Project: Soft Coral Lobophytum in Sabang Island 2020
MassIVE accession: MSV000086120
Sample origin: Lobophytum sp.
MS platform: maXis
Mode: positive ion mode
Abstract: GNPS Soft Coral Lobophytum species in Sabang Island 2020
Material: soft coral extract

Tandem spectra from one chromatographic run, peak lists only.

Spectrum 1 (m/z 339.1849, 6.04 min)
339.1837:999 337.1687:37 243.0844:42 231.1068:26 226.1022:28 211.1287:26 199.1282:25 189.0865:35 186.0790:26 181.1113:27 165.0706:31 163.9572:26 161.0794:30 158.0849:30 149.0739:27 147.0959:25 145.0782:31 144.0599:110 135.0940:45 135.0611:46 133.0779:51 126.0675:32 121.0768:66 119.0613:66 107.0607:27 98.0335:31 79.0248:32

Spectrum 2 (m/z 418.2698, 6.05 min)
418.2695:999 403.2492:56 355.2723:95 354.2688:553 286.2031:43 281.1272:17 219.1421:78 218.1370:267 198.0384:20 155.9886:18 150.0681:71 136.0530:28 133.0792:17

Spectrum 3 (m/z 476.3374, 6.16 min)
474.3873:44 474.2893:60 473.2847:188 416.2177:87 379.2106:65 362.2007:73 361.1971:284 359.1828:43 344.1889:120 343.1866:497 333.2156:40 324.7130:200 324.2122:325 323.2033:67 293.1316:53 224.1089:55 223.1017:53 215.1032:78 206.0986:48 190.0934:238 182.0906:44 181.0881:999 172.0827:307 160.9927:41 142.9803:89 124.9676:100 121.0779:47 95.0588:79

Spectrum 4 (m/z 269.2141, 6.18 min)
269.2137:821 227.1630:222 213.1470:780 211.1331:275 199.1306:560 185.1153:611 183.1002:223 175.1285:227 173.1127:414 171.0971:611 170.0892:217 161.1133:335 159.0965:862 157.0807:772 156.0724:263 147.0951:601 145.0801:999 143.0645:548 142.0558:226 133.0788:481 131.0632:668 129.0465:378 121.0772:338 119.0616:828 107.0593:665 105.0438:562 95.0586:228 93.0429:319

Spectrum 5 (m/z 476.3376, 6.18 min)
474.3909:773 474.3245:135 474.2879:240 473.2806:283 416.2224:276 361.1971:363 359.1833:218 354.3281:214 345.3466:135 344.3458:699 344.1841:140 343.1853:579 332.2113:113 324.7149:122 324.3162:117 324.2074:370 323.7040:152 323.2020:411 322.1959:172 306.3028:119 199.0978:130 190.0936:510 189.0865:144 181.0881:999 172.0809:352 133.0786:138 121.0779:149 95.0585:189

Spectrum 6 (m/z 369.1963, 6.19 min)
369.1959:983 367.2160:31 328.2230:332 327.2202:999 307.1878:32 179.1249:36 161.1125:34 159.0956:36 145.0806:67 131.0648:33 119.0617:36 107.0597:47 105.0441:50 93.0432:35

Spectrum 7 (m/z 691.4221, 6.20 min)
691.4175:316 689.4034:320 614.3938:185 613.3890:362 596.3790:131 595.3759:185 569.3991:189 568.3860:134 567.3826:243 407.2034:494 405.1913:235 390.2604:130 389.2583:421 389.1927:572 387.1779:271 385.2296:283 384.2148:162 383.2167:140 372.2520:205 371.2488:999 371.1814:291 361.1935:153 344.1890:133 343.1860:557 327.2194:232 325.2045:213 121.0770:119 109.0760:122

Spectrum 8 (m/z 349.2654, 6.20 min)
349.2650:243 293.2004:81 193.1409:38 180.1280:107 179.1247:999 123.0568:159 109.0394:61

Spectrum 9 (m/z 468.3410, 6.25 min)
466.3262:102 448.3149:44 425.2961:83 392.2836:51 327.3163:118 313.3203:76 312.3155:211 295.3082:191 294.3047:999 173.0015:109 154.9899:153 142.0046:61 123.9920:31 98.9577:233 85.0732:32 75.0137:33

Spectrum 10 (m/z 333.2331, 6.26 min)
271.1933:180 253.1822:155 227.1639:249 215.1640:164 199.1309:182 187.1303:159 185.1143:273 175.0925:229 173.1137:287 171.0981:290 163.0918:250 161.1120:195 159.0965:436 157.0805:301 149.0750:999 147.0955:444 145.0797:471 143.0641:216 135.0941:237 133.0784:402 131.0625:289 121.0771:844 119.0612:389 109.0758:235 107.0598:406 105.0442:435 95.0591:169 93.0427:293

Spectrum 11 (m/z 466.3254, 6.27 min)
466.3254:83 448.3141:54 392.2861:59 313.3201:58 312.3166:234 295.3087:248 294.3050:999 154.9902:58

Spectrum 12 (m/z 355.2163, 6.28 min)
355.2163:999 353.2009:393 336.3207:13 327.2285:13 236.1295:14 230.1253:12 203.0884:14 175.1276:13 173.1142:22 171.0985:14 159.0963:27 133.0797:19 131.0623:12 121.0765:16 119.0606:20 109.0757:12 93.0426:14 81.0391:13

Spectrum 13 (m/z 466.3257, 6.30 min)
466.3255:80 464.2332:31 448.3133:51 392.2863:60 313.3209:62 312.3165:241 295.3081:248 294.3050:999 154.9900:56

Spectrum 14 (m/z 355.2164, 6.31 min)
355.2158:999 353.1988:136 333.1622:14 329.1953:13 245.0553:15 210.0949:14 204.1326:16 187.1334:13 184.0512:21 181.0878:14 180.0309:14 159.0943:26 154.9203:13 153.0381:16 151.0522:13 131.0621:20 121.0791:13 119.0613:40 105.0450:14 93.0414:15 81.0407:22

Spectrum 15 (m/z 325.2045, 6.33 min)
325.2045:999 323.1914:30 315.1484:13 282.3116:19 270.9576:16 256.0068:14 255.0951:13 253.0020:12 228.9619:15 214.9300:16 198.9495:21 193.0085:13 184.0558:70 180.9370:11 162.9264:13 159.0962:12 156.9955:11 154.9244:10 145.0811:10 139.0064:10 130.9782:11 121.0776:21 105.0436:40 104.0820:52 95.0591:12 93.0428:13 86.0696:12 58.0325:16

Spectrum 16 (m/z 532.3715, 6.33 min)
532.3724:143 475.3041:40 474.2999:280 473.2968:999 146.9605:62 104.0811:209 86.0683:34

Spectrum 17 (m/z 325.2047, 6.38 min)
325.2049:999 323.1891:52 323.1351:10 307.0289:9 201.1459:16 201.1087:9 185.1148:10 183.0964:17 181.0843:13 180.0800:11 175.0942:11 171.0986:11 161.1091:10 147.0928:14 144.0723:9 135.0978:14 133.0776:10 130.0522:10 129.0459:10 126.0083:11 121.0800:12 119.0622:15 105.0446:15 95.0596:10 93.0413:12 91.0256:11 83.0598:11 79.0231:12

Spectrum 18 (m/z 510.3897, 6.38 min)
510.3892:575 185.0593:44 184.0553:675 124.9766:196 105.0852:59 104.0813:999 86.0685:96

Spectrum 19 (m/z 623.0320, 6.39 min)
623.0320:999 558.0153:256 541.0060:87 540.0035:807 478.9863:40 477.9859:308 475.9889:173 457.9791:54 455.9835:138 415.9672:104 413.9712:110 393.9648:175 353.9472:41 351.9528:66 333.9409:39 331.9453:89 325.2046:227 289.9321:54

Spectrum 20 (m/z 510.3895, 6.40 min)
510.3895:563 185.0586:53 184.0554:761 166.0439:33 124.9767:231 105.0841:57 104.0812:999 86.0688:116

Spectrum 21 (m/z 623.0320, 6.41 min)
623.0315:999 558.0150:259 541.0071:76 540.0043:809 477.9865:280 475.9899:145 457.9778:39 455.9827:153 415.9681:90 413.9716:95 393.9647:154 351.9514:60 331.9448:84 325.2047:273 323.1889:68 289.9315:47

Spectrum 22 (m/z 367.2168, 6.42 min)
367.2159:430 327.2204:245 326.2075:197 325.2039:630 324.3174:186 307.1930:999 211.1318:178 189.1472:211 187.1309:237 175.1298:155 173.1129:216 171.0972:235 161.1132:446 159.0964:367 157.0802:294 147.0956:215 145.0797:261 135.0945:300 133.0783:593 131.0624:168 121.0775:422 119.0611:456 109.0754:173 107.0596:364 105.0442:488 95.0590:200 93.0430:269 91.0264:231

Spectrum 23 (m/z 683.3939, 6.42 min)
683.3925:999 666.3872:7 665.3839:15 655.3956:6 640.4130:6 639.4014:11 385.2269:7 383.2133:25 381.1974:17 368.2150:8 368.1844:16 367.2107:17 367.1802:58 354.2036:6 353.1991:28 341.2008:6 340.1871:6 339.1842:31 325.2045:9 323.1906:5 307.1967:11

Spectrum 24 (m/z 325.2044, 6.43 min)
325.2049:999 323.1886:397 286.2460:21 284.2225:21 269.2126:24 266.2689:20 265.0909:20 213.1445:38 211.1347:23 199.1301:40 187.1304:22 182.0116:20 173.1143:32 169.0855:25 161.1114:24 159.0927:45 157.0804:50 155.0651:32 147.0948:26 145.0789:51 133.0770:28 131.0667:22 119.0636:71 105.0443:75 95.0597:41 93.0431:43 91.0266:24 67.0242:28

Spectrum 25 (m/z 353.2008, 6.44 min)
353.2007:999 310.3358:15 308.3221:36 283.1953:8 245.0599:9 215.1338:13 213.1544:11 201.1478:8 185.1187:10 181.0910:8 174.0803:9 173.1149:12 173.0754:16 165.0748:9 159.0641:8 147.0977:12 140.0903:11 133.0779:10 131.0623:9 122.0799:11 121.0794:8 119.0612:25 109.0774:13 105.0435:17 95.0588:13 95.0196:13 91.0271:18 81.0405:14

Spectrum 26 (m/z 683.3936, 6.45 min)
683.3928:999 387.2417:26 385.2267:74 384.2148:202 383.2128:803 382.2668:26 381.1969:75 368.1854:37 367.1802:145 353.2006:60 339.1847:50 325.2040:28 323.1909:41

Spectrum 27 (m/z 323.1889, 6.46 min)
323.1871:999 321.2367:44 282.3074:55 241.0709:43 224.9313:52 197.1133:50 191.0249:43 172.0901:43 161.1135:80 161.0721:84 159.0973:90 151.0919:49 149.0750:47 147.0608:49 145.0798:147 143.0644:86 133.0789:113 121.0746:76 120.0682:58 119.0631:77 118.9953:45 110.0792:54 109.0712:61 109.0398:78 98.9494:74 93.0423:43 91.0276:91 81.0419:55

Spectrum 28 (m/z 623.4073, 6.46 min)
558.0156:336 541.0075:110 540.0040:999 477.9855:401 475.9904:233 457.9788:64 455.9836:189 415.9673:127 413.9712:116 393.9644:221 373.9588:42 351.9528:79 341.2003:171 331.9459:104 327.2200:154 326.2094:71 325.2043:533 324.1929:179 323.1890:776 290.9178:42 289.9321:56

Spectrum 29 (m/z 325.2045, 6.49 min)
325.2039:999 323.1898:214 207.0298:32 199.1345:70 187.2045:61 187.1283:28 186.2059:164 171.0978:55 167.0504:37 159.0951:33 143.0633:46 135.0600:38 129.0474:32 119.0627:30 107.0609:62 105.0415:47 95.0583:51

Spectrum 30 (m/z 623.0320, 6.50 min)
623.0323:999 558.0154:245 541.0065:89 540.0048:764 477.9861:277 475.9906:162 457.9787:43 455.9837:160 415.9663:108 413.9706:100 402.2935:57 393.9637:151 351.9521:66 336.7715:47 336.2709:70 331.9455:87 325.2046:53 289.9343:47

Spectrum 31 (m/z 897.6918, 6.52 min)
395.3097:47 318.2990:227 317.2955:999 299.2848:54 133.0264:35 93.0274:238 75.0145:48

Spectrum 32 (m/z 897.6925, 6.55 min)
895.5084:54 595.3975:68 595.3540:50 594.3902:57 593.3898:106 555.2767:51 550.2896:53 547.2507:58 524.3093:60 521.3256:48 487.2965:62 480.3498:71 472.3306:63 471.3259:389 469.3020:48 451.2824:64 447.2757:56 440.3115:84 419.3216:50 412.2856:73 318.2985:346 317.2953:999 229.0637:76 184.0550:158 141.1414:92 133.0263:126 93.0268:375 75.0159:50

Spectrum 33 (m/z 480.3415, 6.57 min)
480.3408:107 462.3284:36 406.3020:36 327.3360:45 326.3333:163 309.3242:241 308.3210:999 154.9895:59 98.9576:48 98.0702:45

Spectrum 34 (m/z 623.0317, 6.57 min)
623.0319:999 558.0153:260 541.0064:94 540.0042:796 477.9859:341 475.9908:172 457.9782:52 455.9840:166 415.9665:107 413.9724:91 393.9644:159 353.9488:39 351.9522:74 331.9442:93 325.2038:126 289.9326:54

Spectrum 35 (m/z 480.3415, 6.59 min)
480.3421:115 406.3045:37 327.3355:41 326.3324:154 309.3241:268 308.3215:999 154.9904:56 98.0704:45

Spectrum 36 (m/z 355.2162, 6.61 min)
355.2168:377 215.1654:228 203.1627:371 201.1463:145 187.1299:175 185.1146:267 181.0843:162 173.1135:190 171.0977:378 169.0836:212 161.1133:157 159.0957:430 157.0815:299 147.0953:372 145.0800:887 143.0632:428 133.0788:317 131.0629:999 129.0479:362 121.0765:326 119.0619:504 117.0454:563 107.0597:226 105.0439:357 95.0582:297 93.0427:367 91.0270:490 81.0411:202

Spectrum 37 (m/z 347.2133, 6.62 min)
207.0866:101 203.1258:146 201.1109:162 189.0731:105 187.0929:137 185.0787:105 175.0568:999 173.1143:133 173.0779:108 169.0822:120 161.0756:233 159.0966:225 159.0604:130 157.0804:134 155.0650:98 149.0751:229 147.0595:354 145.0792:236 143.0640:154 133.0788:206 133.0423:292 131.0628:231 121.0769:218 119.0614:232 107.0604:133 105.0440:195 95.0589:154 93.0429:163

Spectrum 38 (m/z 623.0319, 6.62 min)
623.0316:999 558.0150:239 541.0082:96 540.0041:761 477.9850:290 475.9900:157 457.9813:37 455.9830:123 415.9662:95 413.9709:103 393.9642:146 351.9530:55 331.9439:70 325.2042:43 289.9323:54

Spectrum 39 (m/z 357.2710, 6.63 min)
357.2708:299 355.2747:500 355.2162:690 355.1860:180 311.3416:261 310.3348:999 201.1468:91 187.1328:83 185.1156:132 173.1132:85 169.0835:145 159.0964:193 157.0804:155 148.1015:84 147.0947:269 145.0790:464 143.0638:165 133.0794:235 131.0637:444 129.0489:82 121.0776:133 119.0612:249 117.0459:161 107.0610:115 105.0461:99 93.0427:206 91.0276:162 81.0414:120

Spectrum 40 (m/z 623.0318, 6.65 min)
623.0314:999 559.0177:35 558.0147:264 541.0073:85 540.0038:765 477.9859:295 475.9910:171 457.9789:51 455.9832:155 415.9666:101 413.9709:108 393.9644:165 353.9477:36 351.9511:68 331.9452:87 325.2048:43 289.9327:48

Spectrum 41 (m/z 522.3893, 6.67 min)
522.3890:999 240.0858:333 185.0571:47 184.0552:924 181.0076:308 166.0430:78 124.9764:327 105.0843:39 104.0811:736 86.0684:167

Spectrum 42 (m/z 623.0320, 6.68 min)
623.0313:999 559.0182:35 558.0156:231 541.0074:88 540.0043:755 478.9832:38 477.9854:273 475.9905:154 457.9795:38 455.9839:122 415.9657:84 413.9713:99 393.9647:152 351.9504:58 331.9446:78 325.2038:35 289.9326:46

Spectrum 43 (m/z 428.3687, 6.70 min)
428.3681:805 370.2961:38 369.2927:172 267.2552:52 144.0803:115 86.0037:49 85.0000:999

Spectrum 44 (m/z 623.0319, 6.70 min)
623.0321:999 558.0154:267 541.0061:78 540.0046:784 477.9862:295 475.9901:168 457.9804:43 455.9835:141 415.9670:113 413.9729:102 393.9645:159 351.9532:53 331.9435:88 325.2048:81 323.1904:62 289.9322:45

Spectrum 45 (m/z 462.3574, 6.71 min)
342.1745:50 341.1692:292 340.3431:35 339.3370:217 338.3328:999 168.0507:83

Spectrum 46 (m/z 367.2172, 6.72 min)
367.2166:999 327.2175:80 325.2043:40 307.1917:35 197.1147:35 175.1288:28 173.1135:35 169.0837:43 161.1133:43 159.0966:45 157.0812:60 156.0722:27 149.0750:34 147.0949:94 145.0791:64 143.0642:46 135.0948:41 133.0789:57 123.0938:29 121.0776:80 119.0617:52 109.0410:26 107.0597:86 105.0431:61 95.0589:28 95.0215:30 93.0426:92 81.0405:29

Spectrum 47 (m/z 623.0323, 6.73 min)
623.0316:999 558.0151:253 541.0074:82 540.0045:803 478.9862:37 477.9857:301 475.9897:165 457.9778:43 455.9830:161 415.9655:109 413.9710:109 393.9648:173 353.9491:41 351.9513:62 331.9461:96 325.2044:79 289.9318:45

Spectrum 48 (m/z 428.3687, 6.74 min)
428.3678:925 387.1801:39 370.2963:60 369.2960:203 369.2323:77 359.1849:31 341.1707:54 267.2567:53 191.0880:43 173.0814:40 145.0800:41 144.0806:195 135.0944:38 121.0787:32 109.0762:35 107.0597:43 97.0741:34 85.0000:999

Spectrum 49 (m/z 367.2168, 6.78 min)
367.2176:584 365.2615:170 327.2197:245 325.2049:361 307.1919:356 303.1745:180 173.1134:106 171.0962:106 161.0763:234 159.0960:224 157.0805:173 149.0754:345 147.0956:177 145.0791:173 144.0597:194 143.0638:147 135.0928:195 133.0778:184 131.0621:312 123.0574:108 121.0769:296 119.0611:240 109.0767:111 107.0592:180 105.0437:242 95.0586:259 95.0227:999 93.0430:277

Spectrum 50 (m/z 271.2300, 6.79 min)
271.2301:507 215.1634:474 201.1474:552 189.1456:182 187.1305:338 175.1295:402 173.1135:347 163.1285:320 161.1123:543 160.1012:129 159.0968:645 149.1115:493 147.0959:459 145.0795:598 135.0945:547 133.0788:684 131.0627:344 123.0936:275 121.0771:685 119.0616:856 109.0760:449 107.0598:999 105.0438:680 95.0585:514 93.0428:759 91.0267:321 81.0408:406 79.0251:169

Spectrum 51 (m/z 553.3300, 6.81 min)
553.3293:710 319.1950:281 237.1494:375 235.1329:254 225.1485:346 223.1321:343 221.1165:332 211.1322:999 209.1138:356 207.1003:274 197.1146:522 196.1076:452 195.0988:396 193.0835:268 183.0988:355 181.0831:294 173.1132:330 171.0970:407 169.0822:430 159.0973:264 157.0809:489 155.0651:273 145.0791:367 143.0643:280 133.0786:345 121.0773:323 121.0408:315 119.0615:401
